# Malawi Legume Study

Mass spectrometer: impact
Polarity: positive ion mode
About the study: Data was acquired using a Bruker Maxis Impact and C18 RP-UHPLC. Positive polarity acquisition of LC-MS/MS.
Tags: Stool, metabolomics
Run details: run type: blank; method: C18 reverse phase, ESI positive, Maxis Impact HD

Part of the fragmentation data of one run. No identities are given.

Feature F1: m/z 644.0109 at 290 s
>70%: 644.010. 10-30%: 602.017; 641.001. <10%: 402.948; 600.032; 601.473; 611.258; 622.028; 623.015; 641.996.

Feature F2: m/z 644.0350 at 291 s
>70%: 602.015; 641.014. 30-70%: 291.904; 297.981; 317.994; 603.017; 622.034; 640.612. 10-30%: 308.992; 403.418.

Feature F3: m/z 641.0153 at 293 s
>70%: 602.022. 30-70%: 582.002. 10-30%: 180.890; 338.072; 382.034; 502.000; 586.576; 603.003; 603.703; 641.011.

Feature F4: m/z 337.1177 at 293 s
>70%: 331.215. 30-70%: 134.991; 229.865; 231.134; 243.098; 274.025; 294.989; 300.905; 311.819; 331.047.

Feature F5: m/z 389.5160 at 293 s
>70%: 247.932; 353.968; 358.010; 360.008. 30-70%: 131.000; 224.916; 317.995; 336.994; 339.727; 349.004.

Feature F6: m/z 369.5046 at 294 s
>70%: 349.003; 358.008. 30-70%: 100.973; 129.054; 212.912; 247.932; 248.925; 267.931; 307.991; 360.013.

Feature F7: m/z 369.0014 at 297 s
>70%: 229.924; 244.924; 246.918; 269.931; 291.941; 297.995; 307.960; 349.000; 353.955. 30-70%: 255.128.

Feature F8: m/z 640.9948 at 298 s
>70%: 641.004. 30-70%: 602.021. <10%: 274.944; 358.957; 424.126; 448.977; 455.997; 500.036; 603.024; 622.022.

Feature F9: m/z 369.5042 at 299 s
>70%: 358.004. 30-70%: 155.931; 229.914; 235.812; 245.937; 247.931; 248.916; 326.682; 335.961; 348.002.

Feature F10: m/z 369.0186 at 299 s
>70%: 358.007. 30-70%: 171.945; 247.928; 254.922; 271.932; 339.001; 348.715; 349.003; 354.192; 359.252.

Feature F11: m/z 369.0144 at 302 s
>70%: 247.933. 30-70%: 329.959; 338.995. 10-30%: 108.048; 243.931; 246.914; 283.031; 316.107; 317.239; 319.990.

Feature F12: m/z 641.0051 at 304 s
>70%: 641.006. 30-70%: 602.027. 10-30%: 297.957; 318.947; 392.954; 476.027; 550.973; 582.003; 603.031; 618.936.
